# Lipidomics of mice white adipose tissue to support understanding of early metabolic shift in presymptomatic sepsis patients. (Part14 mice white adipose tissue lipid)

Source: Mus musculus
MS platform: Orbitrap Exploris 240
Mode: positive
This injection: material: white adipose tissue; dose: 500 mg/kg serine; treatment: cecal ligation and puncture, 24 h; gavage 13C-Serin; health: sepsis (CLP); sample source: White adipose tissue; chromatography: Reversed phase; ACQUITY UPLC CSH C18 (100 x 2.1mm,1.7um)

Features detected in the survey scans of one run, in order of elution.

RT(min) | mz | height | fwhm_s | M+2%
4.49 | 634.481 | 7.1e5 | 7 | -
4.50 | 422.399 | 3.5e6 | 5 | 5
4.50 | 822.482 | 2.8e6 | 4 | 19
4.50 | 412.379 | 1.1e6 | 6 | -
4.50 | 445.329 | 1.1e6 | 5 | -
4.51 | 461.435 | 4.7e6 | 5 | 5
4.51 | 774.564 | 1.6e6 | 6 | -
4.51 | 225.221 | 1.5e6 | 7 | -
4.51 | 363.326 | 1.5e6 | 5 | -
4.51 | 519.439 | 1.4e6 | 5 | -
4.52 | 211.206 | 3.5e6 | 5 | -
4.52 | 768.518 | 1.2e6 | 4 | 16
4.52 | 440.374 | 7.5e5 | 4 | -
4.53 | 836.580 | 1.0e6 | 10 | -
4.53 | 257.211 | 8.0e5 | 7 | -
4.53 | 852.554 | 7.9e5 | 5 | 18
4.53 | 736.551 | 7.2e5 | 9 | -
4.55 | 515.410 | 6.5e6 | 5 | -
4.55 | 295.227 | 4.6e6 | 4 | -
4.55 | 582.473 | 2.7e6 | 4 | 12
4.55 | 580.457 | 2.1e6 | 5 | -
4.55 | 533.419 | 1.9e6 | 4 | -
4.55 | 221.190 | 1.3e6 | 5 | -
4.55 | 501.390 | 9.2e5 | 4 | -
4.55 | 587.427 | 8.3e5 | 4 | -
4.55 | 585.413 | 7.2e5 | 5 | -
4.56 | 376.314 | 3.0e6 | 5 | -
4.56 | 664.491 | 2.5e6 | 4 | 9
4.56 | 571.376 | 2.1e6 | 5 | 12
4.56 | 790.538 | 2.0e6 | 5 | 14
4.56 | 786.565 | 1.8e6 | 5 | -
4.56 | 823.604 | 1.5e6 | 6 | 17
4.56 | 201.112 | 8.7e5 | 5 | -
4.56 | 578.478 | 7.8e5 | 5 | -
4.56 | 820.548 | 7.3e5 | 4 | -
4.57 | 477.430 | 3.0e6 | 6 | 6
4.57 | 595.137 | 2.0e6 | 4 | 36
4.57 | 407.352 | 1.0e6 | 5 | -
4.58 | 517.423 | 3.8e6 | 6 | -
4.58 | 397.368 | 1.5e6 | 8 | -
4.59 | 435.383 | 1.7e6 | 5 | -
4.60 | 658.439 | 4.4e6 | 5 | 13
4.60 | 585.349 | 3.6e6 | 5 | 10
4.60 | 642.449 | 8.8e5 | 7 | -
4.61 | 445.368 | 9.1e5 | 5 | -
4.61 | 722.512 | 7.3e5 | 8 | -
4.62 | 732.554 | 3.1e6 | 5 | 13
4.63 | 734.512 | 3.3e6 | 6 | -
4.63 | 716.466 | 2.9e6 | 5 | 18
4.63 | 552.426 | 2.2e6 | 5 | -
4.63 | 752.523 | 7.0e5 | 11 | -
4.64 | 688.491 | 5.0e6 | 5 | -
4.64 | 431.388 | 2.8e6 | 9 | 5
4.64 | 736.527 | 2.2e6 | 8 | 10
4.64 | 704.465 | 9.4e5 | 5 | -
4.64 | 636.496 | 9.2e5 | 5 | 15
4.64 | 549.413 | 8.7e5 | 4 | -
4.64 | 466.426 | 7.6e5 | 9 | -
4.65 | 449.399 | 2.9e6 | 5 | 7
4.65 | 471.381 | 2.0e6 | 6 | -
4.65 | 494.457 | 9.8e5 | 5 | -
4.65 | 496.437 | 9.7e5 | 5 | -
4.65 | 660.495 | 7.6e5 | 11 | 20
4.65 | 874.543 | 7.4e5 | 5 | 17
4.67 | 736.488 | 2.2e6 | 5 | 13
4.67 | 211.206 | 2.1e6 | 7 | -
4.67 | 363.326 | 1.3e6 | 5 | -
4.67 | 468.406 | 9.3e5 | 5 | -
4.68 | 691.539 | 5.6e6 | 6 | 10
4.68 | 414.394 | 1.7e6 | 5 | -
4.68 | 225.221 | 1.2e6 | 7 | -
4.68 | 442.425 | 9.6e5 | 6 | -
4.68 | 445.329 | 7.6e5 | 6 | -
4.69 | 419.350 | 1.5e6 | 5 | -
4.70 | 299.222 | 1.2e6 | 5 | -
4.71 | 542.442 | 3.8e6 | 4 | -
4.71 | 584.489 | 8.8e5 | 7 | -
4.71 | 563.371 | 8.1e5 | 3 | -
4.71 | 447.345 | 7.6e5 | 5 | -
4.72 | 710.512 | 5.5e6 | 7 | -
4.72 | 598.504 | 3.5e6 | 5 | -
4.72 | 547.397 | 2.2e6 | 5 | -
4.72 | 570.474 | 1.8e6 | 5 | -
4.72 | 746.533 | 9.8e5 | 5 | -
4.72 | 383.352 | 8.6e5 | 4 | -
4.73 | 552.197 | 5.7e6 | 5 | 30
4.73 | 440.410 | 7.2e5 | 13 | -
4.74 | 445.120 | 2.3e6 | 6 | -
4.74 | 557.381 | 2.0e6 | 5 | -
4.74 | 446.121 | 1.4e6 | 6 | -
4.74 | 612.483 | 1.3e6 | 5 | -
4.74 | 372.101 | 1.1e6 | 5 | -
4.74 | 575.428 | 1.1e6 | 5 | -
4.74 | 608.489 | 1.0e6 | 6 | -
4.74 | 714.445 | 1.0e6 | 7 | -
4.74 | 268.978 | 8.0e5 | 5 | -
4.75 | 552.426 | 4.5e6 | 5 | -
4.75 | 798.162 | 4.3e6 | 5 | 48
4.75 | 371.101 | 2.5e6 | 5 | -
4.75 | 781.187 | 2.2e6 | 5 | 63
4.75 | 817.260 | 1.9e6 | 6 | -
4.75 | 803.244 | 1.9e6 | 5 | -
4.75 | 690.507 | 1.4e6 | 6 | -
4.75 | 573.355 | 1.3e6 | 5 | -
4.75 | 389.112 | 1.2e6 | 4 | -
4.75 | 888.517 | 8.0e5 | 5 | -
4.75 | 519.139 | 7.7e5 | 5 | -
4.76 | 797.161 | 5.1e6 | 5 | -
4.76 | 381.315 | 2.5e6 | 5 | -
4.76 | 203.086 | 2.4e6 | 5 | -
4.76 | 355.070 | 2.3e6 | 5 | 35
4.76 | 299.062 | 2.0e6 | 5 | -
4.76 | 790.247 | 1.7e6 | 5 | 58
4.76 | 580.458 | 1.3e6 | 6 | -
4.77 | 512.467 | 3.2e6 | 7 | -
4.77 | 778.156 | 2.5e6 | 4 | -
4.77 | 359.028 | 1.1e6 | 5 | -
4.77 | 223.063 | 9.9e5 | 6 | -
4.77 | 429.089 | 8.9e5 | 5 | -
4.77 | 762.568 | 7.4e5 | 10 | -
4.79 | 706.538 | 1.8e6 | 14 | -
4.79 | 417.334 | 8.6e5 | 7 | -
4.80 | 778.538 | 2.5e6 | 9 | -
4.80 | 744.554 | 1.1e6 | 5 | -
4.81 | 698.499 | 2.5e6 | 5 | -
4.81 | 653.441 | 1.5e6 | 4 | -
4.81 | 533.361 | 8.3e5 | 5 | -
4.82 | 540.426 | 2.2e6 | 7 | -
4.82 | 517.386 | 1.8e6 | 4 | -
4.82 | 512.432 | 1.8e6 | 4 | -
4.82 | 541.427 | 1.3e6 | 7 | -
4.82 | 545.381 | 1.1e6 | 7 | -
4.82 | 900.560 | 8.1e5 | 7 | -
4.83 | 728.525 | 2.8e6 | 7 | 16
4.83 | 384.384 | 1.4e6 | 5 | -
4.83 | 628.494 | 1.3e6 | 5 | -
4.83 | 477.355 | 9.7e5 | 15 | -
4.83 | 633.449 | 8.7e5 | 5 | -
4.83 | 796.549 | 8.7e5 | 6 | 20
4.83 | 353.305 | 8.6e5 | 6 | -
4.83 | 658.439 | 8.0e5 | 5 | -
4.84 | 592.434 | 1.2e6 | 6 | -
4.84 | 255.195 | 7.4e5 | 5 | -
4.85 | 480.441 | 2.9e6 | 5 | -
4.85 | 552.197 | 2.2e6 | 6 | -
4.85 | 498.452 | 1.3e6 | 7 | -
4.85 | 520.434 | 1.1e6 | 5 | -
4.85 | 582.473 | 7.1e5 | 10 | -
4.86 | 751.620 | 4.1e6 | 5 | 13
4.86 | 409.368 | 2.9e6 | 14 | -
4.86 | 376.313 | 2.2e6 | 5 | -
4.86 | 610.504 | 2.0e6 | 5 | -
4.87 | 624.520 | 6.3e6 | 4 | 11
4.87 | 608.465 | 5.1e6 | 7 | 7
4.87 | 596.489 | 3.9e6 | 5 | -
4.87 | 573.413 | 3.1e6 | 5 | -
4.87 | 828.554 | 1.9e6 | 8 | 20
4.87 | 325.237 | 1.7e6 | 5 | -
4.87 | 673.502 | 1.6e6 | 5 | 16
4.87 | 812.580 | 1.6e6 | 11 | 14
4.87 | 668.546 | 1.4e6 | 5 | -
4.87 | 589.387 | 1.3e6 | 5 | -
4.87 | 588.455 | 1.0e6 | 4 | -
4.87 | 724.609 | 9.9e5 | 4 | 12
4.87 | 696.578 | 7.5e5 | 4 | -
4.92 | 712.528 | 3.1e6 | 7 | -
4.92 | 431.350 | 1.9e6 | 12 | -
4.92 | 790.211 | 1.0e6 | 5 | 50
4.93 | 466.426 | 4.8e6 | 5 | -
4.93 | 522.488 | 2.5e6 | 5 | 8
4.93 | 494.457 | 2.4e6 | 5 | -
4.93 | 471.381 | 2.1e6 | 5 | -
4.93 | 449.399 | 1.1e6 | 5 | -
4.93 | 508.473 | 1.1e6 | 5 | -
4.93 | 410.371 | 8.7e5 | 13 | -
4.95 | 762.541 | 6.0e6 | 15 | 14
4.95 | 696.484 | 1.4e6 | 5 | -
4.95 | 576.499 | 7.5e5 | 4 | -
4.96 | 692.465 | 2.8e6 | 6 | 14
4.96 | 752.546 | 1.3e6 | 5 | -
4.97 | 454.426 | 1.8e6 | 12 | -
4.97 | 468.442 | 1.8e6 | 7 | -
4.97 | 744.553 | 7.9e5 | 7 | -
4.98 | 645.476 | 1.6e6 | 6 | -
4.98 | 482.457 | 1.5e6 | 8 | -
4.98 | 430.653 | 7.7e5 | 5 | -
4.99 | 716.522 | 1.4e6 | 8 | 16
4.99 | 496.473 | 1.2e6 | 5 | -
4.99 | 426.394 | 1.0e6 | 7 | -
5.00 | 423.383 | 3.5e6 | 5 | 5
5.00 | 540.427 | 1.9e6 | 5 | 10
5.00 | 405.373 | 1.5e6 | 5 | -
5.01 | 766.537 | 9.6e5 | 7 | 16
5.03 | 878.570 | 3.4e6 | 6 | 21
5.03 | 618.449 | 1.1e6 | 6 | -
5.04 | 748.527 | 1.4e6 | 7 | -
5.05 | 644.489 | 9.1e5 | 5 | -
5.06 | 466.425 | 3.1e6 | 5 | -
5.06 | 471.381 | 1.4e6 | 5 | -
5.06 | 575.429 | 8.1e5 | 5 | -
5.07 | 662.511 | 1.3e6 | 30 | -
5.08 | 411.383 | 6.2e6 | 5 | 4
5.08 | 675.544 | 2.6e6 | 6 | 13
5.08 | 456.441 | 1.9e6 | 7 | -
5.08 | 498.452 | 7.1e5 | 6 | -
5.09 | 484.473 | 2.4e6 | 5 | -
5.09 | 433.365 | 1.9e6 | 7 | -
5.09 | 622.504 | 1.3e6 | 7 | -
5.09 | 470.457 | 1.1e6 | 5 | -
5.09 | 571.397 | 1.1e6 | 6 | -
5.09 | 612.520 | 1.1e6 | 12 | -
5.09 | 690.447 | 8.5e5 | 5 | -
5.09 | 556.459 | 8.5e5 | 10 | -
5.10 | 566.442 | 2.7e6 | 6 | -
5.10 | 587.371 | 8.1e5 | 6 | -
5.10 | 512.467 | 7.9e5 | 7 | -
5.11 | 594.473 | 1.7e6 | 9 | -
5.11 | 425.363 | 1.3e6 | 7 | -
5.11 | 447.345 | 8.7e5 | 7 | 78
5.11 | 517.423 | 8.0e5 | 5 | -
5.11 | 470.421 | 7.9e5 | 7 | -
5.11 | 702.506 | 7.3e5 | 8 | -
5.13 | 628.494 | 2.2e6 | 5 | 21
5.13 | 633.449 | 1.9e6 | 5 | 25
5.13 | 656.525 | 1.4e6 | 5 | 23
5.13 | 684.557 | 1.1e6 | 5 | 16
5.13 | 435.384 | 8.0e5 | 17 | -
5.15 | 624.520 | 6.1e6 | 5 | -
5.15 | 596.489 | 3.4e6 | 5 | -
5.15 | 573.413 | 2.9e6 | 5 | -
5.15 | 610.505 | 1.7e6 | 5 | -
5.15 | 325.237 | 1.7e6 | 5 | -
5.15 | 589.387 | 9.7e5 | 5 | -
5.16 | 632.525 | 9.9e5 | 5 | -
5.17 | 778.538 | 4.4e6 | 6 | -
5.17 | 686.512 | 2.2e6 | 12 | -
5.17 | 604.494 | 1.9e6 | 5 | 10
5.17 | 609.449 | 1.4e6 | 5 | -
5.18 | 900.560 | 2.9e6 | 5 | 20
5.18 | 660.556 | 1.0e6 | 5 | 9
5.18 | 694.481 | 7.8e5 | 6 | -
5.19 | 383.331 | 2.8e6 | 5 | -
5.19 | 559.433 | 7.1e5 | 7 | -
5.20 | 672.454 | 2.1e6 | 14 | 12
5.20 | 599.365 | 1.7e6 | 13 | 12
5.20 | 788.556 | 1.6e6 | 6 | -
5.20 | 629.566 | 8.1e5 | 5 | -
5.21 | 678.507 | 5.0e6 | 6 | 11
5.21 | 650.470 | 1.2e6 | 6 | 12
5.21 | 717.556 | 7.0e5 | 5 | -
5.22 | 577.381 | 9.5e5 | 6 | -
5.22 | 740.463 | 9.2e5 | 6 | 20
5.22 | 575.429 | 8.2e5 | 5 | -
5.23 | 620.488 | 8.3e5 | 6 | -
5.23 | 533.418 | 7.0e5 | 5 | -
5.24 | 479.313 | 7.9e5 | 6 | -
5.25 | 428.410 | 2.2e6 | 16 | -
5.25 | 686.182 | 1.4e6 | 5 | -
5.25 | 463.339 | 1.3e6 | 5 | -
5.25 | 201.112 | 1.3e6 | 5 | -
5.25 | 687.183 | 1.0e6 | 5 | 29
5.26 | 211.206 | 6.8e6 | 5 | -
5.26 | 508.472 | 6.6e6 | 7 | 7
5.26 | 487.355 | 4.1e6 | 5 | -
5.26 | 237.185 | 1.6e6 | 5 | -
5.28 | 492.441 | 1.5e6 | 5 | -
5.28 | 702.507 | 7.7e5 | 7 | -
5.29 | 498.416 | 1.3e6 | 6 | -
5.29 | 783.109 | 7.7e5 | 5 | 65
5.29 | 503.371 | 7.0e5 | 6 | -
5.30 | 380.331 | 4.4e6 | 6 | 5
5.30 | 804.226 | 8.9e5 | 6 | 62
5.31 | 701.559 | 2.8e6 | 6 | 12
5.31 | 790.212 | 2.2e6 | 6 | 55
5.31 | 452.410 | 1.6e6 | 9 | -
5.31 | 740.551 | 1.2e6 | 15 | -
5.32 | 792.554 | 1.0e6 | 7 | 13
5.32 | 445.120 | 1.0e6 | 9 | 23
5.32 | 480.441 | 9.0e5 | 11 | -
5.33 | 728.523 | 1.9e6 | 12 | -
5.33 | 462.147 | 1.6e6 | 7 | 23
5.33 | 926.575 | 1.1e6 | 6 | 19
5.35 | 705.556 | 1.2e6 | 5 | 12
5.35 | 489.355 | 7.2e5 | 11 | -
5.36 | 229.143 | 8.8e5 | 6 | -
5.36 | 484.401 | 7.6e5 | 8 | -
5.37 | 716.522 | 1.1e6 | 9 | 28
5.37 | 482.457 | 7.9e5 | 28 | -
5.39 | 724.529 | 1.9e6 | 7 | 15
5.40 | 570.475 | 7.6e5 | 5 | -
5.41 | 704.523 | 6.2e6 | 8 | 14
5.41 | 500.467 | 4.8e6 | 6 | 7
5.41 | 664.551 | 1.4e6 | 6 | -
5.41 | 522.449 | 1.1e6 | 5 | -
5.41 | 752.538 | 7.6e5 | 5 | -
5.42 | 608.489 | 1.9e6 | 7 | -
5.42 | 593.158 | 1.8e6 | 5 | 33
5.42 | 752.580 | 1.3e6 | 6 | 13
5.42 | 912.198 | 1.1e6 | 5 | 77
5.42 | 636.521 | 8.8e5 | 9 | -
5.42 | 784.586 | 8.3e5 | 7 | 12
5.43 | 706.481 | 3.5e6 | 6 | 13
5.43 | 698.274 | 1.8e6 | 5 | 43
5.43 | 684.454 | 1.5e6 | 5 | 11
5.43 | 611.365 | 9.0e5 | 5 | -
5.43 | 648.520 | 8.8e5 | 8 | -
5.44 | 626.536 | 2.4e6 | 9 | -
5.44 | 688.527 | 1.9e6 | 28 | 11
5.44 | 672.520 | 1.1e6 | 5 | -
5.44 | 677.475 | 7.2e5 | 5 | -
5.45 | 594.473 | 7.5e5 | 7 | -
5.46 | 544.473 | 8.6e5 | 9 | -
5.47 | 620.489 | 1.1e6 | 5 | -
5.47 | 237.185 | 7.1e5 | 5 | -
5.47 | 788.557 | 7.0e5 | 10 | -
5.48 | 592.458 | 1.2e6 | 7 | -
5.50 | 632.525 | 1.7e6 | 5 | 18
5.50 | 449.399 | 1.3e6 | 6 | -
5.51 | 604.494 | 3.6e6 | 5 | 11
5.51 | 609.449 | 2.6e6 | 5 | 18
5.51 | 660.556 | 1.3e6 | 5 | 12
5.51 | 475.415 | 1.0e6 | 5 | -
5.51 | 361.274 | 1.0e6 | 5 | -
5.51 | 411.383 | 9.0e5 | 7 | -
5.51 | 666.567 | 8.7e5 | 7 | -
5.51 | 625.421 | 7.5e5 | 5 | -
5.52 | 859.533 | 2.7e6 | 5 | 16
5.52 | 837.620 | 1.0e6 | 7 | 18
5.53 | 599.504 | 1.7e6 | 6 | 11
5.53 | 881.515 | 1.1e6 | 7 | 16
5.54 | 814.596 | 1.3e6 | 7 | 14
5.54 | 790.212 | 1.2e6 | 5 | 52
5.54 | 639.538 | 7.2e5 | 18 | -
5.55 | 554.442 | 5.4e6 | 8 | -
5.55 | 762.180 | 4.2e6 | 5 | 61
5.55 | 776.558 | 2.4e6 | 12 | 15
5.55 | 818.242 | 9.2e5 | 5 | 60
5.56 | 517.903 | 2.8e6 | 6 | -
5.56 | 559.397 | 1.3e6 | 7 | -
5.56 | 1034.798 | 1.1e6 | 6 | 22
5.56 | 459.381 | 1.0e6 | 7 | -
5.56 | 575.371 | 8.8e5 | 7 | -
5.56 | 423.383 | 7.5e5 | 9 | -
5.57 | 765.560 | 1.4e6 | 17 | -
5.59 | 425.399 | 1.2e6 | 10 | -
5.62 | 726.571 | 3.6e6 | 5 | 15
5.62 | 341.305 | 1.9e6 | 5 | -
5.62 | 465.355 | 1.8e6 | 5 | -
5.62 | 675.460 | 1.7e6 | 5 | -
5.62 | 570.474 | 1.7e6 | 7 | -
5.62 | 716.465 | 1.1e6 | 7 | -
5.62 | 383.352 | 1.1e6 | 5 | -
5.62 | 471.381 | 1.0e6 | 5 | -
5.62 | 481.329 | 7.5e5 | 5 | -
5.62 | 691.434 | 7.4e5 | 5 | -
5.62 | 638.499 | 7.2e5 | 9 | -
5.63 | 698.536 | 1.8e6 | 5 | -
5.63 | 211.206 | 1.6e6 | 7 | -
5.63 | 443.373 | 9.0e5 | 5 | -
5.63 | 491.371 | 8.9e5 | 13 | -
5.63 | 650.470 | 8.4e5 | 7 | -
5.64 | 466.426 | 2.4e6 | 6 | -
5.64 | 714.542 | 2.1e6 | 28 | -
5.64 | 644.465 | 1.9e6 | 10 | 13
5.64 | 706.536 | 1.5e6 | 7 | -
5.64 | 677.560 | 1.4e6 | 6 | -
5.64 | 494.457 | 1.2e6 | 13 | -
5.64 | 485.397 | 1.2e6 | 6 | -
5.65 | 480.441 | 6.5e6 | 5 | -
5.65 | 508.473 | 3.1e6 | 5 | -
5.65 | 536.504 | 2.8e6 | 5 | 8
5.65 | 522.488 | 1.4e6 | 6 | -
5.65 | 676.524 | 1.0e6 | 20 | -
5.65 | 514.447 | 8.4e5 | 10 | -
5.65 | 544.473 | 7.3e5 | 5 | -
5.66 | 492.441 | 1.2e6 | 9 | -
5.66 | 774.566 | 1.1e6 | 5 | -
5.66 | 656.465 | 9.4e5 | 5 | -
5.66 | 469.389 | 9.0e5 | 9 | -
5.67 | 367.336 | 5.5e6 | 5 | 3
5.67 | 625.519 | 4.5e6 | 5 | -
5.67 | 912.197 | 1.7e6 | 7 | 78
5.67 | 743.574 | 1.6e6 | 5 | -
5.67 | 638.535 | 1.4e6 | 16 | -
5.67 | 486.417 | 1.2e6 | 10 | -
5.67 | 520.472 | 7.1e5 | 11 | -
5.67 | 969.260 | 7.0e5 | 5 | 40
5.68 | 885.549 | 6.7e6 | 5 | 17
5.68 | 818.569 | 2.0e6 | 5 | 16
5.68 | 852.556 | 1.8e6 | 7 | -
5.68 | 907.531 | 1.5e6 | 6 | 17
5.68 | 808.584 | 1.4e6 | 5 | -
5.68 | 381.336 | 1.2e6 | 10 | -
5.68 | 479.446 | 9.8e5 | 5 | -
5.68 | 367.321 | 8.7e5 | 12 | -
5.68 | 700.528 | 8.4e5 | 9 | -
5.68 | 411.383 | 7.2e5 | 6 | -
5.69 | 762.506 | 2.9e6 | 5 | 16
5.69 | 712.527 | 2.8e6 | 24 | -
5.69 | 856.585 | 2.6e6 | 5 | -
